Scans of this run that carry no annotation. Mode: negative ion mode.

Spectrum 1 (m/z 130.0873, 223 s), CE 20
<productMz>130.0875</productMz>
<abundance>100</abundance>

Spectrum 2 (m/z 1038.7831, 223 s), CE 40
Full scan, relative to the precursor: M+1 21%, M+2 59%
<productMz>59.0139 156.9909 201.0714 202.0788 203.0869 254.9677 352.9449 450.8452 450.9218 548.8974</productMz>
<abundance>100 97 7 17 15 12 42 1 20 3</abundance>

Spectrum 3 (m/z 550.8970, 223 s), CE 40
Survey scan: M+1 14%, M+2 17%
<productMz>59.0139 60.0172 67.9809 156.9909 157.9943 158.9887 159.9925 201.0720 202.0788 203.0869 334.9787</productMz>
<abundance>100 19 2 46 22 11 3 21 66 56 2</abundance>

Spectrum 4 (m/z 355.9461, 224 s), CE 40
<productMz>59.0138 60.0172 61.9884 64.0129 156.9906 157.9941 158.9892 159.9926 201.0712 202.0788 203.0865 319.9771</productMz>
<abundance>100 34 2 1 10 15 5 4 17 55 47 2</abundance>

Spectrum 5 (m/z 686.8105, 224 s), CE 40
<productMz>51.0664 58.0069 59.0139 156.9910 201.0713 202.0788 203.0866 294.9033 392.8802</productMz>
<abundance>2 2 100 49 21 61 63 22 54</abundance>

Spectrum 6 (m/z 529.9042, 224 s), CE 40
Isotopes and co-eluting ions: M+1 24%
<productMz>59.0139 68.0326 156.9912 176.9605 191.9837 201.0712 202.0788 203.0867 235.9739 333.9531</productMz>
<abundance>100 2 5 5 10 30 79 70 86 3</abundance>

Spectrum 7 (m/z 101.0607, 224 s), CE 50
<productMz>101.0607</productMz>
<abundance>100</abundance>

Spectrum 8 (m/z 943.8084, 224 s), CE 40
<productMz>59.0139 98.9904 133.0556 156.9909 158.9887 201.0716 201.8632 202.0539 202.0788 203.0867 207.1170 254.9673 256.9662 352.9462 354.9437 356.9445 450.9159 452.9217 454.9191</productMz>
<abundance>100 2 2 75 20 26 2 3 73 60 2 11 5 17 20 3 3 7 3</abundance>

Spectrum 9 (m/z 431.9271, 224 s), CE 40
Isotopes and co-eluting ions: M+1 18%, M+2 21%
<productMz>59.0139 74.9897 156.9905 176.9612 191.9845 201.0711 202.0788 203.0869 235.9738 247.8040 306.8170</productMz>
<abundance>100 3 4 5 12 41 95 87 67 3 3</abundance>

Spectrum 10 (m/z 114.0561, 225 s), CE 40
<productMz>50.4430 55.8063 72.3131 76.6235 77.6652 110.4222 111.2641 114.0561</productMz>
<abundance>7 8 7 7 9 7 7 100</abundance>

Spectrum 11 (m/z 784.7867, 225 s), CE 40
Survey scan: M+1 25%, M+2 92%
<productMz>59.0139 156.9909 201.0717 202.0788 203.0868 294.9037 392.8806 425.1589 490.8565 537.2388 711.0938</productMz>
<abundance>100 50 27 64 57 19 68 2 16 2 2</abundance>

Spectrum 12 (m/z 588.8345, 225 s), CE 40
<productMz>59.0139 156.9911 201.0712 202.0585 202.0788 203.0869 262.0741 294.9035 392.8782 512.1669</productMz>
<abundance>100 49 31 2 96 85 3 36 18 3</abundance>

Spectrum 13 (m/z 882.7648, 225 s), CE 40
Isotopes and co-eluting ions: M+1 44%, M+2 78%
<productMz>51.9011 59.0139 156.9910 188.0753 201.0715 202.0788 203.0869 221.8128 271.0865 294.9023 392.8804 392.9413 490.8575 588.8340</productMz>
<abundance>2 100 60 2 24 65 57 2 2 25 59 4 46 8</abundance>

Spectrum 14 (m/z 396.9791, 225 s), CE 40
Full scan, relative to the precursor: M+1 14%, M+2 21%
<productMz>59.0139 62.0356 88.9767 157.0359 201.0258 201.0720 202.0788 203.0869</productMz>
<abundance>88 5 3 7 100 34 92 88</abundance>

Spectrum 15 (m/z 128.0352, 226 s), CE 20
<productMz>60.6108 128.0353</productMz>
<abundance>6 100</abundance>

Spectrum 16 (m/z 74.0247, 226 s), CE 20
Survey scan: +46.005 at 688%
<productMz>74.0248</productMz>
<abundance>100</abundance>

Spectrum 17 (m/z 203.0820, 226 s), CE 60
<productMz>59.0138 60.0172 159.0332 201.0710</productMz>
<abundance>100 4 4 22</abundance>

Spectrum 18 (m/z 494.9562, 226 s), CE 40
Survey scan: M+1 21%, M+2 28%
<productMz>59.0139 157.0352 186.2134 191.1111 201.0255 201.0715 202.0788 203.0865 299.0031</productMz>
<abundance>64 4 3 3 100 30 90 72 5</abundance>

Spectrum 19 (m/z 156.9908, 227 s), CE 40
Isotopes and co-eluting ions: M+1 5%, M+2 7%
<productMz>59.0139</productMz>
<abundance>100</abundance>

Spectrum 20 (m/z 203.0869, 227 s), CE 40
<productMz>59.0138 61.0181 89.8742 159.0335 161.0132 201.0275 201.0712 203.0866</productMz>
<abundance>100 3 2 2 2 1 16 36</abundance>

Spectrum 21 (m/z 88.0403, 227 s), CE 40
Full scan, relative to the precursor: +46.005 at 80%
<productMz>83.0886 88.0404</productMz>
<abundance>3 100</abundance>

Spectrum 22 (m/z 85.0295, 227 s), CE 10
<productMz>84.9908 85.0044 85.0296</productMz>
<abundance>29 100 12</abundance>

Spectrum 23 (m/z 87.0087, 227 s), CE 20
<productMz>62.9918 65.0782 70.0722 87.0091</productMz>
<abundance>30 29 29 100</abundance>

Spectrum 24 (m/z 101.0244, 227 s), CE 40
<productMz>69.9664 101.0247</productMz>
<abundance>56 100</abundance>

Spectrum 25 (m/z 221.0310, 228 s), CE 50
<productMz>59.0143 70.9878 178.9842 201.0717 202.0788 203.0869 221.0316</productMz>
<abundance>5 4 37 39 100 99 12</abundance>

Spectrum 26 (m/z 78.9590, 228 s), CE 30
<productMz>78.9591 79.0176</productMz>
<abundance>26 100</abundance>

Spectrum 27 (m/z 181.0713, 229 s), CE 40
<productMz>55.8649 59.0139 65.3866 71.6177 72.4330 80.2761 90.2377 108.9306 121.8093</productMz>
<abundance>47 100 53 52 50 43 58 55 48</abundance>

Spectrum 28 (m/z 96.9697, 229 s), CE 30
<productMz>55.9754 78.9593 96.9697</productMz>
<abundance>28 100 50</abundance>

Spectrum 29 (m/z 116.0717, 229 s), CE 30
<productMz>72.0453 116.0719</productMz>
<abundance>3 100</abundance>

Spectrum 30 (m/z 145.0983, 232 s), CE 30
<productMz>66.0097 71.0138 87.0088 115.0038 145.0983</productMz>
<abundance>95 84 38 72 100</abundance>

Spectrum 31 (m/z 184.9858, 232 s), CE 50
<productMz>50.5111 118.9921 129.9854 149.7427 158.5729 172.7104</productMz>
<abundance>79 92 85 86 100 91</abundance>

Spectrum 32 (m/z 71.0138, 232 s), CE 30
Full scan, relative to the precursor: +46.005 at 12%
<productMz>71.0139</productMz>
<abundance>100</abundance>

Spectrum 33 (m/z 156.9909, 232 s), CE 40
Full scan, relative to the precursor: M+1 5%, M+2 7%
<productMz>59.0139</productMz>
<abundance>100</abundance>

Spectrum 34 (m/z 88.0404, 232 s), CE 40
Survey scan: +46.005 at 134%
<productMz>77.4881 80.1916 88.0404</productMz>
<abundance>4 4 100</abundance>

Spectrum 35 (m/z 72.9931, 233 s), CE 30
<productMz>57.2558 72.9932</productMz>
<abundance>37 100</abundance>

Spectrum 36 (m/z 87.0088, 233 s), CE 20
<productMz>57.2698 57.8840 70.4120 87.0091</productMz>
<abundance>10 10 10 100</abundance>

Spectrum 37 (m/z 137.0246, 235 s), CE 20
<productMz>93.0459 94.9806</productMz>
<abundance>100 3</abundance>

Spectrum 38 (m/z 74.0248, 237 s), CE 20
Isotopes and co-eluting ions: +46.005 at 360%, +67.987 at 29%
<productMz>61.4330 74.0248</productMz>
<abundance>3 100</abundance>

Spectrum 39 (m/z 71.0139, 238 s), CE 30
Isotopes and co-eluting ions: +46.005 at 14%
<productMz>54.4036 71.0139</productMz>
<abundance>6 100</abundance>

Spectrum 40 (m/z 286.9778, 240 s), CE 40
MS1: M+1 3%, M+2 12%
<productMz>79.9574 124.0075 201.0716 202.0788 203.0868</productMz>
<abundance>13 100 3 9 7</abundance>

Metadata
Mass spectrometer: Thermo Orbitrap Exploris 120
This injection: run type: pooled QC; material: Colon; chromatography: HILIC; Premier ZHILIC column (2.1 × 100 mm, 1.7 μm)
Study: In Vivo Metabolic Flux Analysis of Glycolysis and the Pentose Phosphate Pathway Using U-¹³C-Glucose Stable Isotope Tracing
